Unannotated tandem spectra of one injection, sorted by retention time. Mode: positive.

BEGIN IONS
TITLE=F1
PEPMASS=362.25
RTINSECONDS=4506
317.196 100
299.185 61
201.102 15
333.953 4
281.175 2
280.968 2
END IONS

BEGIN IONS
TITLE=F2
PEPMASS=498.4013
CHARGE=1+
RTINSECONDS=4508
481.104 100
480.985 35
391.744 33
481.298 23
159.092 22
482.106 20
392.245 14
382.267 10
418.079 8
481.337 6
END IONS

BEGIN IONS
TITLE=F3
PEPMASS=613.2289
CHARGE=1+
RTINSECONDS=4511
595.409 100
201.103 27
581.393 21
369.240 17
337.213 16
595.164 12
355.224 9
568.175 9
563.383 9
505.105 6
END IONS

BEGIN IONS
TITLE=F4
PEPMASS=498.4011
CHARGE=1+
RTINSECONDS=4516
480.130 100
481.105 48
453.345 37
391.745 19
480.987 15
435.277 12
159.092 9
453.307 7
405.082 7
480.295 6
END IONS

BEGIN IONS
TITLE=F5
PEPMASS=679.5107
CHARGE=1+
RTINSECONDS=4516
679.515 100
661.506 31
662.510 12
435.336 9
452.363 6
336.231 4
562.400 3
643.496 3
436.320 3
326.282 2
END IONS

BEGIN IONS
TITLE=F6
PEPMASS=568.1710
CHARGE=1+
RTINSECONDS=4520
551.165 100
369.080 95
368.077 70
524.117 70
351.069 44
506.107 43
350.066 30
476.124 29
461.113 26
201.102 20
END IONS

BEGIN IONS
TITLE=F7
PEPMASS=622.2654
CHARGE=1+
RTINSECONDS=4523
422.171 100
577.033 87
377.113 48
577.208 35
578.101 28
604.080 19
559.275 9
533.042 9
532.148 7
595.044 5
END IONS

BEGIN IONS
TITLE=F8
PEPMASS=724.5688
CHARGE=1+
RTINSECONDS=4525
524.117 100
679.410 53
523.113 52
506.106 25
616.175 17
706.149 14
505.102 12
706.200 11
384.169 5
350.067 5
END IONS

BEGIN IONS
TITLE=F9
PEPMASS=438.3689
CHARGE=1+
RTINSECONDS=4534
393.311 100
412.082 6
338.234 6
337.232 3
419.328 3
227.195 2
END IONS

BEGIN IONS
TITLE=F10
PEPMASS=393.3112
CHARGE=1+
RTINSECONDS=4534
376.304 100
375.301 45
393.311 9
358.293 3
266.248 2
END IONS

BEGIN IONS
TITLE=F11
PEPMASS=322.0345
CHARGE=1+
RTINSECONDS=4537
304.024 100
303.040 49
322.035 35
213.090 3
END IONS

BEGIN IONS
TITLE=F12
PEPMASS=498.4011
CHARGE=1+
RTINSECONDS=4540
481.103 100
480.984 41
391.743 38
482.106 31
392.245 20
159.092 17
418.080 14
216.123 10
481.339 10
323.018 9
END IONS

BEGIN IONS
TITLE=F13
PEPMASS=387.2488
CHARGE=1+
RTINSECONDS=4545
369.238 100
355.223 29
337.212 23
369.079 4
202.050 2
227.175 2
END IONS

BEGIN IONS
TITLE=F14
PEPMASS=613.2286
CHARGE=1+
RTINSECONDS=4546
595.407 100
201.102 22
581.391 20
369.239 15
595.112 14
337.212 13
563.381 10
595.163 9
355.223 9
568.172 9
END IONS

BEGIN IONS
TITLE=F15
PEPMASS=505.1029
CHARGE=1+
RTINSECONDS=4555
505.103 100
412.045 32
487.093 23
411.098 6
486.106 3
384.050 3
411.061 2
486.135 1
395.067 1
412.100 1
END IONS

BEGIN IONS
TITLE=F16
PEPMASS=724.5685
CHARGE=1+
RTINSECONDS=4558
524.117 100
523.113 47
679.410 45
506.107 29
505.104 13
616.171 11
706.200 8
720.000 6
350.066 4
706.019 4
END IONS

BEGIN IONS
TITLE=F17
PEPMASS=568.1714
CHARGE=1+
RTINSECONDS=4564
368.076 100
512.152 75
550.161 66
350.066 51
523.112 48
370.186 37
505.103 32
332.134 31
511.149 29
331.130 25
END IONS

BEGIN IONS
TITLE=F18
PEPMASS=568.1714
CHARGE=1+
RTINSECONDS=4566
476.124 100
551.164 82
369.079 77
368.077 70
524.116 64
461.113 59
506.107 47
489.980 44
513.155 42
351.069 38
END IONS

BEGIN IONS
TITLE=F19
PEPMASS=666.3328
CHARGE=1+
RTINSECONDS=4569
345.155 100
431.191 86
449.202 80
535.239 56
363.165 52
517.228 51
259.118 45
536.242 23
241.107 23
432.195 22
END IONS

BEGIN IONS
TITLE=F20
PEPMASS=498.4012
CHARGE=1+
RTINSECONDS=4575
481.104 100
480.985 44
482.107 28
159.092 20
391.744 14
418.080 9
481.992 8
392.245 7
481.337 7
323.018 7
END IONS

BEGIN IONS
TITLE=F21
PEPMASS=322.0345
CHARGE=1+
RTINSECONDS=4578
304.024 100
303.040 41
322.035 40
END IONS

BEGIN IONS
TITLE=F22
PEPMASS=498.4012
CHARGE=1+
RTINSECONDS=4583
480.130 100
481.106 41
453.345 11
435.277 11
480.990 10
405.082 9
159.093 9
391.746 7
417.264 4
323.020 4
END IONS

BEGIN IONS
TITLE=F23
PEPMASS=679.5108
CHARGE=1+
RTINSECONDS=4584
679.516 100
661.506 35
662.510 13
435.336 9
452.363 6
336.231 4
562.400 4
643.496 3
436.320 3
326.283 2
END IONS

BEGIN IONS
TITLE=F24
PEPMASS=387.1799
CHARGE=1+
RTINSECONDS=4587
369.238 100
281.102 62
337.212 30
355.223 29
263.091 24
265.107 17
233.081 12
119.049 11
127.039 10
245.081 10
END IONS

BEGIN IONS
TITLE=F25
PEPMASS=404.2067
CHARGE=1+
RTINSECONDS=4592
386.082 100
386.071 97
386.326 35
372.246 26
341.234 21
341.245 18
395.277 17
371.245 14
323.930 12
368.316 8
END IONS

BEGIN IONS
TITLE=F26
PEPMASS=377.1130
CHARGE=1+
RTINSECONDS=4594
349.082 100
377.113 81
331.071 19
321.051 12
303.040 3
END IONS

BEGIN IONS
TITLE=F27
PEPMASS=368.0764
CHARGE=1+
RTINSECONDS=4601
350.066 100
351.069 57
359.214 14
359.716 6
368.077 4
341.092 3
360.211 3
340.892 3
END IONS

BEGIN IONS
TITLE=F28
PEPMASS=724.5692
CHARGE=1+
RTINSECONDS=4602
524.117 100
679.411 75
523.114 38
506.107 22
505.103 14
706.148 13
350.065 11
719.999 7
706.203 7
642.494 5
END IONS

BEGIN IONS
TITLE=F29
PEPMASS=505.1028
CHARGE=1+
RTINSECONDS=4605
505.102 100
412.045 21
487.092 18
486.106 5
411.098 5
395.066 2
411.061 2
384.050 2
266.045 1
396.069 1
END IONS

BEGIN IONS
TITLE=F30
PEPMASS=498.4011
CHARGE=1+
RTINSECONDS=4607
481.103 100
391.743 51
480.985 40
482.106 27
159.091 15
392.245 14
418.079 10
436.277 10
481.341 10
216.124 8
END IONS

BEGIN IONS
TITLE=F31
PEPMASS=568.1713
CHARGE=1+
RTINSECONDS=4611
551.165 100
369.080 98
368.077 82
524.117 78
476.125 67
506.107 57
351.070 45
461.114 41
350.066 40
201.103 27
END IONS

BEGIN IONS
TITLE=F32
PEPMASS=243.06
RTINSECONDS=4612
225.064 100
187.038 89
197.058 75
169.027 45
197.033 33
215.069 13
234.061 7
179.047 5
193.138 5
226.081 4
END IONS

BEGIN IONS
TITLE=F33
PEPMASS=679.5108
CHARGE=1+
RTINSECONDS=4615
679.516 100
661.506 49
662.510 16
435.336 10
452.363 6
336.231 4
562.400 4
643.496 4
436.320 3
326.283 3
END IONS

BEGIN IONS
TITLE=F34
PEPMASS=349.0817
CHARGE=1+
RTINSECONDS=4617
322.035 100
321.051 38
349.082 13
304.024 10
303.040 10
331.071 8
304.043 3
332.075 3
340.045 2
END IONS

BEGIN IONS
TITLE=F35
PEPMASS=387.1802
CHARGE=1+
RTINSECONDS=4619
369.238 100
355.223 30
337.212 29
281.102 9
369.079 4
263.091 3
227.175 2
265.107 2
202.050 2
247.057 2
END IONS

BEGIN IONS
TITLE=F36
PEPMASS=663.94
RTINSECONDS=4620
645.496 100
582.299 57
564.402 48
454.366 32
645.091 29
453.363 26
437.319 20
438.323 20
564.288 13
416.236 13
END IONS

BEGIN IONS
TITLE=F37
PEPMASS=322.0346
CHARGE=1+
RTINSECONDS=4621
304.024 100
303.040 40
322.035 34
END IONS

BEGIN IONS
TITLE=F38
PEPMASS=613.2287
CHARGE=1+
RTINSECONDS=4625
595.407 100
201.102 21
581.391 20
337.212 15
369.238 14
563.381 10
595.164 9
584.876 9
453.343 8
355.222 7
END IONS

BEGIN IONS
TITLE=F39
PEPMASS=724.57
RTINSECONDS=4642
679.414 100
524.120 54
523.115 25
650.909 16
506.110 14
423.322 13
720.001 12
706.155 12
341.245 11
651.408 11
END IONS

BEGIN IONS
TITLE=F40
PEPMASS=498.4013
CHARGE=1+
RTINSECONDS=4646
481.104 100
480.985 33
482.107 28
391.744 18
392.245 15
159.091 15
454.348 13
481.966 9
229.097 7
418.081 7
END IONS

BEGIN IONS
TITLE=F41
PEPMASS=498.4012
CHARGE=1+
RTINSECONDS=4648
480.130 100
481.105 38
480.987 17
453.346 13
405.081 9
435.276 9
435.313 7
479.991 7
159.092 7
298.044 6
END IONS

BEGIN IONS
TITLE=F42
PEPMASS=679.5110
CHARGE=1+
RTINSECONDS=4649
679.515 100
661.506 46
662.509 14
435.336 10
452.363 6
562.400 4
643.495 4
336.230 4
436.320 3
453.346 3
END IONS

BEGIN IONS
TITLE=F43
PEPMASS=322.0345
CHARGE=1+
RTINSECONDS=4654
304.024 100
303.040 40
322.035 32
213.090 2
END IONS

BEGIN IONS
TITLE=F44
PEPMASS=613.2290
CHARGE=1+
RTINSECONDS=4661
595.406 100
568.215 44
201.102 27
581.391 21
337.212 19
595.163 15
369.239 14
505.103 10
584.875 9
563.381 9
END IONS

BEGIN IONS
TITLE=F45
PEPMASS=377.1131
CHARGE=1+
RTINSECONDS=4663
349.082 100
377.113 78
331.071 19
321.051 13
303.040 3
END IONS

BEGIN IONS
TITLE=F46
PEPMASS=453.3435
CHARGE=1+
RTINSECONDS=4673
435.336 100
453.346 74
436.339 26
209.166 18
336.230 16
226.193 9
210.150 5
417.326 4
343.309 2
END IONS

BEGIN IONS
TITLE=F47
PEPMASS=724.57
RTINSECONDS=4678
524.119 100
679.415 60
523.116 45
506.109 29
505.105 16
706.158 8
650.905 8
350.068 7
720.004 7
341.246 5
END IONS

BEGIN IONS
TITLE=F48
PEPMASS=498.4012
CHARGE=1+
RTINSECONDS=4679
481.106 100
482.109 38
480.987 38
453.135 34
409.109 24
159.092 22
383.130 16
391.745 12
481.340 7
418.083 7
END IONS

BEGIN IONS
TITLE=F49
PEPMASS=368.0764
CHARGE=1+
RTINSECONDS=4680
350.066 100
351.069 61
359.214 11
359.716 4
368.077 4
360.212 3
341.092 2
340.892 2
322.034 2
END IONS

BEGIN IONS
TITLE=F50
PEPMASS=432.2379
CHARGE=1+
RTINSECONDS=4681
388.184 100
415.083 76
320.920 18
322.916 15
387.180 9
418.087 5
210.950 4
370.173 4
413.077 4
268.126 4
END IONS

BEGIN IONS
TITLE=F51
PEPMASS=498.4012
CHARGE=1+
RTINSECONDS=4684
480.128 100
481.103 35
480.985 9
405.080 9
453.343 7
159.092 5
435.275 4
297.040 4
418.079 4
435.312 3
END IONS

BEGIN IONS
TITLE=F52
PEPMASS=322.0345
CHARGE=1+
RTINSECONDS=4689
304.024 100
303.040 44
322.035 32
END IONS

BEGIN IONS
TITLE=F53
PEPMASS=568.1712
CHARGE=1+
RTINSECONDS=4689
369.080 100
551.165 80
524.116 78
368.076 78
506.106 52
351.069 47
350.066 36
476.123 30
201.102 25
489.979 20
END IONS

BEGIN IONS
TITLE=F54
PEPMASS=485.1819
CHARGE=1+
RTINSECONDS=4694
302.196 100
467.088 32
440.124 27
184.170 23
385.270 15
424.306 10
467.323 9
384.735 6
466.993 5
449.313 5
END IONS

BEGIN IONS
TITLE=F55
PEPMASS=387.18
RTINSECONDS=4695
369.238 100
355.223 30
337.212 25
281.102 5
202.050 5
369.079 4
247.057 3
369.315 2
227.175 2
263.091 2
END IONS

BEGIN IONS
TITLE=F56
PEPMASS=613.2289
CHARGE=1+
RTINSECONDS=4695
595.406 100
568.215 22
581.391 20
201.102 16
369.238 15
337.212 12
563.380 9
355.223 9
584.875 8
595.161 7
END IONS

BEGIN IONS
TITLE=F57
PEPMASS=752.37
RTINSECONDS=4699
345.155 100
431.192 83
517.229 51
449.202 39
535.239 38
432.195 35
259.118 32
363.165 31
518.232 28
346.158 27
END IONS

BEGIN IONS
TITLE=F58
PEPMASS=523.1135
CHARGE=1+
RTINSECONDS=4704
505.103 100
506.107 32
412.045 26
430.056 25
523.113 9
495.082 6
413.049 4
487.093 4
431.059 4
477.072 3
END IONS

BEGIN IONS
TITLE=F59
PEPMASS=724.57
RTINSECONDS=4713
679.414 100
524.119 89
523.116 32
506.108 22
706.153 20
707.315 17
706.032 14
350.068 13
621.279 13
505.106 13
END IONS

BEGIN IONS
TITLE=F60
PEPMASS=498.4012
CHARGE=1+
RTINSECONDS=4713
481.107 100
480.987 41
482.108 21
159.093 14
418.082 12
391.746 11
481.994 8
481.966 8
400.007 5
392.246 5
END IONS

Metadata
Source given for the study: environmental samples
Instrument: LTQ Orbitrap Velos Pro
Setting: Alex Branch stream
Time: day 14
Microcosm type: abiotic
Treatment: DBNPA biocide
Material: stream water
Health: hydraulic fracturing impacted
Study: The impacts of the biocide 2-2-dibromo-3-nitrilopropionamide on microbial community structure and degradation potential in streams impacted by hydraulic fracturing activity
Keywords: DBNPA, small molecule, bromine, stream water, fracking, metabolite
